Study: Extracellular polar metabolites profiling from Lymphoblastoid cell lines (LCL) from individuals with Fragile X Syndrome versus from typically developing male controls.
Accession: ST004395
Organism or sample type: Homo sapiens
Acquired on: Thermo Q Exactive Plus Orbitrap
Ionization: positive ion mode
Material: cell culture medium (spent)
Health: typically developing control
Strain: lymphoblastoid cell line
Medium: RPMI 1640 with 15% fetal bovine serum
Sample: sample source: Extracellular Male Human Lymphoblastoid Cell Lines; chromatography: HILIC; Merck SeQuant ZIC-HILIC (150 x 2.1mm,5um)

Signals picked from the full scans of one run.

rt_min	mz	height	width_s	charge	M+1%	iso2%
0.10	74.097	1.2e7	6	1	5	-
0.15	74.097	1.4e7	28	1	4	-
0.17	88.076	3.6e6	9	-	-	-
0.17	171.149	2.1e6	12	-	-	-
0.69	171.149	2.3e6	23	-	-	-
0.69	110.072	5.1e5	25	-	-	-
0.83	130.159	1.5e7	61	-	-	-
0.86	171.149	2.3e6	7	-	-	-
0.95	97.076	1.4e6	44	-	-	-
0.95	83.061	6.1e5	12	-	-	-
1.05	88.076	4.1e6	9	-	-	-
1.10	171.149	2.3e6	15	-	-	-
1.22	74.097	6.2e6	19	-	-	-
1.22	110.071	5.5e5	25	-	-	-
1.24	83.061	6.7e5	22	-	-	-
1.37	171.149	2.2e6	15	-	-	-
1.51	74.097	6.1e6	9	-	-	-
1.51	72.081	1.0e6	26	-	-	-
1.54	171.149	2.2e6	10	-	-	-
1.56	74.097	5.6e6	9	-	-	-
1.73	110.072	5.4e5	52	-	-	-
1.75	74.097	6.0e6	20	-	-	-
1.83	72.081	9.0e5	30	-	-	-
1.90	520.355	2.6e6	9	1	33	6
1.95	708.511	5.6e5	10	1	46	12
1.97	436.342	2.4e6	10	1	28	5
1.97	391.284	2.2e6	10	1	24	-
1.97	530.347	1.6e6	12	1	33	8
1.97	485.289	6.7e5	12	1	33	-
2.00	149.023	2.2e6	10	1	9	-
2.00	502.316	5.0e5	12	1	39	9
2.02	113.060	2.8e6	4	1	6	-
2.04	130.159	6.4e6	7	-	-	-
2.04	536.165	2.1e6	16	1	46	29
2.04	610.183	1.7e6	19	1	55	38
2.04	304.175	1.7e6	9	1	13	-
2.04	393.285	1.1e6	9	1	23	-
2.04	421.317	1.0e6	9	1	24	-
2.04	376.259	8.7e5	9	1	29	-
2.04	332.206	8.5e5	9	1	18	-
